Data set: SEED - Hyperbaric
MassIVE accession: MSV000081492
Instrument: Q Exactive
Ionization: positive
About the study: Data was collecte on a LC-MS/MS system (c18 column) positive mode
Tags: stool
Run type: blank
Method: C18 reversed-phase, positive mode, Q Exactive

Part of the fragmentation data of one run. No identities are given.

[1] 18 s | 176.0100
55.9348=163;97.0079=238;106.9920=365;114.9713=154;125.0026=999;
125.9607=101;128.9507=490;130.9816=187;135.9454=218;146.9614=336;
153.9561=176;153.9980=214;158.0031=242;176.0132=127

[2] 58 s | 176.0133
55.9348=165;88.9685=111;97.0075=213;106.9918=321;114.9716=154;
125.0025=999;125.9610=115;128.9507=611;135.9454=300;146.9613=547;
153.9563=200;158.0028=175;158.9620=52;176.0134=140

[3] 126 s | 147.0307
72.0810=148;84.9599=203;86.9557=52;88.9527=587;97.0076=280;
102.9703=52;106.9630=162;122.0192=202;123.0234=41;123.9645=334;
124.0149=999;124.9739=47;130.0083=42;142.0255=141

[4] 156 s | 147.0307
64.9277=37;72.0811=97;84.9598=272;88.9526=441;97.0077=147;
100.0758=31;102.9705=38;106.9632=49;122.0192=188;123.0230=44;
123.9645=434;124.0149=999;130.0078=31;142.0256=156

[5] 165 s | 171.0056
84.9598=35;86.0966=39;88.0395=32;99.0033=85;107.9501=59;
122.0193=511;125.9612=49;130.0395=35;130.9665=108;132.0034=174;
148.9771=189;150.0143=999

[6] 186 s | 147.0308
64.9275=91;83.0131=35;84.9597=267;88.9526=312;97.0076=104;
102.9702=90;106.9630=43;122.0192=149;123.0229=72;123.9644=402;
124.0149=999;142.0257=136

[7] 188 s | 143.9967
56.9652=59;70.0128=34;79.0180=323;84.9598=999;88.0232=193;
102.9702=247;120.0237=32;120.9808=130;121.9661=39;122.0192=208

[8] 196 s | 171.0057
84.9597=36;99.0034=106;122.0193=595;130.0396=74;130.9666=57;
132.0037=173;148.9771=168;149.9408=39;150.0144=999

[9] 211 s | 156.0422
56.9653=57;58.0657=44;67.0548=43;72.9374=528;74.0966=177;
84.9600=203;90.9477=245;113.9638=912;114.0550=45;115.9641=91;
126.9557=58;130.0631=135;131.9743=599;156.0423=999

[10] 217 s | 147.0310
64.9276=86;84.9597=262;88.9527=294;97.0075=91;102.9702=33;
120.9807=41;122.0191=142;123.9645=545;124.0150=999;142.0256=112;
143.9972=32;147.0313=46

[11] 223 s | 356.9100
90.9767=999;220.9347=576;288.9225=211

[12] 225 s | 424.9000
73.8810=53;90.9767=999;166.8186=59;220.9353=739;288.9219=328;
326.1859=61;330.2234=62;362.7300=63

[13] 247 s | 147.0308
64.9277=120;72.0807=42;83.0132=45;84.9599=292;86.9558=46;
88.9527=225;97.0076=102;102.9702=51;105.9538=43;106.9633=39;
122.0190=137;123.9644=792;124.0149=999;142.0256=149

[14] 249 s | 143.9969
56.9653=107;70.0129=88;79.0181=780;84.9598=999;88.0232=528;
102.9703=256;120.9809=131;121.9661=76;122.0193=208

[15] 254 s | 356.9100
90.9766=999;158.9628=36;220.9347=581;288.9211=193

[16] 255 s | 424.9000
90.9767=999;220.9345=637;288.9220=264;353.0982=37

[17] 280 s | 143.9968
56.9653=137;70.0129=113;79.0181=999;84.9598=952;88.0232=677;
97.0283=36;102.9702=220;120.9807=103;121.9661=111;122.0192=188

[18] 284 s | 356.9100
90.9766=999;220.9348=622;288.9210=249

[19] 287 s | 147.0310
64.9276=144;83.0128=42;84.9598=251;88.9527=210;102.9699=61;
105.9541=64;120.9809=36;122.0192=125;123.9644=999;124.0150=833;
130.0652=50;142.0253=173;147.0307=44

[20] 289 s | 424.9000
90.9766=999;220.9346=696;288.9217=330

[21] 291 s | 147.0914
64.9276=139;83.0127=42;84.9599=279;88.9527=243;92.0180=35;
97.0072=48;102.9702=50;105.9537=60;106.9630=51;122.0187=41;
123.9644=999;124.0149=886;142.0260=53;147.0915=954

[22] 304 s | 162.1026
80.9452=145;84.9598=746;102.9704=208;105.0336=51;116.9660=371;
120.0561=48;120.9812=88;135.0914=46;138.9858=158;139.9821=999;
140.0297=416;143.9968=42;145.0760=66;162.1020=905

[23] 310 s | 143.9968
56.9653=122;70.0128=123;79.0181=999;84.9598=532;88.0232=649;
97.0286=35;102.9703=131;120.9809=68;121.9662=131;122.0193=93

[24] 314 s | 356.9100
90.9767=999;158.9646=49;220.9348=639;288.9214=197

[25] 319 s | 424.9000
90.9767=999;158.9645=32;220.9347=689;288.9219=395

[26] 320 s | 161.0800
84.9598=906;102.9704=125;119.0610=60;125.9867=59;138.9859=78;
143.9980=63;161.0825=999

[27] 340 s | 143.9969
56.9653=109;62.9295=55;70.0129=126;79.0181=999;84.9598=430;
88.0232=666;102.9703=115;120.9808=49;121.9662=376;122.0193=60

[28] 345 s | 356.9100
90.9767=999;220.9348=542;288.9224=165

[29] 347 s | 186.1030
84.9598=999;102.9703=217;117.9796=44;118.9671=96;119.9753=162;
120.9808=105;126.0547=82;134.0124=39;135.0074=91;143.9968=127;
162.0077=239;163.0022=85;163.9406=36;186.1022=307

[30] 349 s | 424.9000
90.9767=999;220.9347=625;288.9221=330

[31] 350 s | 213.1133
82.9450=98;83.0217=71;84.9602=93;88.0758=358;88.9531=89;
92.8855=50;147.9899=95;149.9403=66;164.8475=52;213.1139=999

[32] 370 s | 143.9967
56.9653=112;62.9294=65;70.0128=124;79.0180=999;84.9598=268;
88.0232=641;97.0285=38;102.9702=64;103.9556=34;120.9808=32;
121.9662=423;122.0192=30

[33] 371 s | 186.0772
84.9597=999;88.0213=57;102.9704=170;116.9968=65;117.9802=49;
118.9674=57;119.9752=256;120.9809=106;126.0548=110;135.0077=116;
143.9970=50;162.0066=209;163.0028=63;186.0771=378

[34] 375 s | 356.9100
90.9766=999;158.9644=33;220.9346=680;288.9213=200

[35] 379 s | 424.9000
90.9766=999;220.9347=684;288.9215=372

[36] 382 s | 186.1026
84.9598=999;88.0214=57;102.9703=269;116.0017=59;117.9796=120;
118.9678=54;119.9752=215;120.9812=107;126.0548=60;134.9627=55;
135.0079=61;143.9972=107;162.0079=228;186.1020=393

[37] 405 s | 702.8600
89.0596=58;90.9766=491;158.9641=562;226.9517=999;362.9259=99

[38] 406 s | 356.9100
90.9766=999;158.9640=33;220.9347=584;288.9213=196

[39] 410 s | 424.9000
90.9766=999;158.9644=35;220.9346=680;288.9214=307

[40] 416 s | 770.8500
87.0438=38;89.0596=43;90.9765=412;133.0851=58;158.9641=519;
226.9516=999;309.7985=35;316.1888=41;362.9260=164;576.4558=42

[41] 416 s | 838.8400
90.9767=376;158.9643=466;226.9515=999;234.8526=36;241.2881=39;
362.9270=229;390.6771=50;527.9951=39

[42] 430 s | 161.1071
50.9589=69;55.0110=74;63.0738=64;80.0151=99;84.9597=86;
134.0715=83;137.8217=91;161.1070=999

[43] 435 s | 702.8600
90.9766=518;158.9641=659;226.9515=999;294.9384=30;362.9271=163

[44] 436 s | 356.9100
90.9766=999;158.9636=33;220.9347=612;288.9218=219

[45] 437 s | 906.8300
64.8934=40;90.9768=372;158.9638=631;180.9308=45;217.2664=44;
226.9516=999;362.9267=79;410.4285=43;430.9137=62;453.1261=51;
669.5397=50;715.6305=63

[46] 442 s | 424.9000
90.9766=999;220.9347=713;288.9216=336

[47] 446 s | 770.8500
90.9766=578;158.9640=573;226.9517=999;294.9400=31;362.9261=187;
430.9153=38

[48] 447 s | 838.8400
90.9766=388;158.9641=590;226.9514=999;362.9282=178;430.9151=108

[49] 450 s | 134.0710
56.9445=22;64.9276=29;71.0297=34;89.8774=24;90.0009=156;
99.0060=135;100.0058=39;119.9569=34;128.9008=30;134.0712=999

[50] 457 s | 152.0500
58.0656=205;59.0733=301;87.0040=99;88.0042=166;89.0021=28;
97.0094=181;100.0137=28;111.0205=21;111.9680=26;113.9639=41;
115.9642=44;128.0190=28;133.9748=38;152.0473=999

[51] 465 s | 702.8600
90.9766=626;158.9642=606;226.9515=999;294.9395=71;362.9275=144

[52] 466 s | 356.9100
90.9766=999;220.9347=737;288.9218=209

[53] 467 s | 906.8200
90.9766=405;158.9640=546;226.9518=999;362.9259=187;430.9127=127;
477.0863=31;711.8910=30;759.8221=35;792.2371=37

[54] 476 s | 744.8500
64.9777=573;90.9767=56;158.9638=56;172.8297=50;200.9522=999;
226.9525=94;318.8854=63;336.9256=384;404.9164=64;420.9521=54;
464.7358=55;471.1694=60

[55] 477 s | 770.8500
90.9766=509;158.9641=547;226.9516=999;362.9261=150;430.9140=46

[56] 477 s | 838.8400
90.9766=402;158.9642=538;226.9514=999;362.9265=170;430.9147=86

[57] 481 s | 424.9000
70.9020=50;90.9767=999;97.0873=51;106.1411=51;182.8699=52;
220.9345=732;288.9215=405;311.6631=59

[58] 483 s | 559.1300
50.9657=37;78.9826=47;82.9450=66;90.9766=271;91.0571=53;
158.9642=218;195.1601=61;218.9193=93;226.9518=122;559.1312=999

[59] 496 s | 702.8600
90.9766=504;158.9642=604;226.9517=999;294.9384=47;362.9272=130

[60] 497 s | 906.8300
90.9767=370;158.9642=468;226.9518=999;362.9265=118;430.9130=128

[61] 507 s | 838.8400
90.9765=335;158.9642=449;226.9515=999;362.9273=147;430.9156=132

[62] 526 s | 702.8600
90.9766=442;158.9640=509;226.9515=999;294.9379=44;362.9273=130

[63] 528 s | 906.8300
90.9766=353;158.9641=580;184.0386=30;226.9517=999;362.9272=158;
430.9133=120;529.7961=35

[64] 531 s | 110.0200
69.0451=49;77.9990=48;87.0041=999;88.0041=74;96.0094=123;
97.0096=81

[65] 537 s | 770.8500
90.9766=512;158.9641=552;226.9515=999;362.9265=179;430.9133=66

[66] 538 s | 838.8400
90.9766=383;158.9641=468;226.9514=999;362.9260=170;430.9146=86

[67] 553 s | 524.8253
64.0529=45;144.9754=55;152.8889=53;184.8889=999;205.1550=58;
252.8763=978;280.7484=65;320.8650=515;505.0894=67;512.4964=63

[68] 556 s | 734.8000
90.9767=479;93.0003=49;158.9642=526;170.1466=59;183.1662=49;
226.9515=999;264.1053=65;276.8461=52;323.8364=56;362.9273=63;
370.8953=65

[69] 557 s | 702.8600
90.9766=430;158.9641=559;226.9515=999;362.9261=189

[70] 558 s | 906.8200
76.8829=49;90.9766=371;113.0135=57;124.9415=49;158.9639=421;
226.9515=999;251.8423=70;311.6943=53;357.9334=66;362.9261=114;
430.9125=107;479.2092=64;486.8897=61;819.7044=66

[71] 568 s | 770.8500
90.9766=406;158.9641=525;226.9518=999;362.9268=169;365.1189=31

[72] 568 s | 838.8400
50.9171=34;90.9767=414;158.9642=599;226.9518=999;294.9373=55;
359.9670=42;362.9267=188;430.9113=70

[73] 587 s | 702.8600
67.0326=46;90.9765=506;129.9279=48;158.9642=521;226.9518=999;
294.9398=57;362.9267=117

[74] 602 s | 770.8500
68.0221=55;69.8912=55;90.9763=577;158.9643=497;226.9516=999;
249.9232=56;275.1549=60;362.9266=62

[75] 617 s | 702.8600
56.8974=33;90.9765=465;158.9639=593;226.9518=999;362.9268=84;
550.0104=56

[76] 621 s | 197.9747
62.9821=999;90.9768=48;129.9875=499;158.9384=44;187.9404=47;
189.1464=46

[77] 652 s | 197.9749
59.9235=49;62.9821=999;65.0296=52;90.9765=86;99.1209=60;
129.9875=925

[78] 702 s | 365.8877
62.9820=227;90.9766=137;129.9877=999

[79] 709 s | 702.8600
90.9766=526;158.9641=590;226.9516=999;294.9384=42;362.9268=139

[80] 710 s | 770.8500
90.9767=540;158.9642=601;226.9517=999;294.9390=31;362.9266=155;
430.9142=56

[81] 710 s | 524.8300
94.9168=51;165.1616=57;167.0810=64;167.0953=52;173.1062=49;
184.8890=999;252.8762=872;296.7108=58;320.8636=595

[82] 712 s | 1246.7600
90.9766=392;93.9285=32;158.9639=460;226.9516=999;357.9912=30;
362.9273=179;430.9149=37;800.4306=35

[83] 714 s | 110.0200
77.9989=51;86.0064=33;87.0041=999;88.0042=87;96.0093=128;
97.0095=82
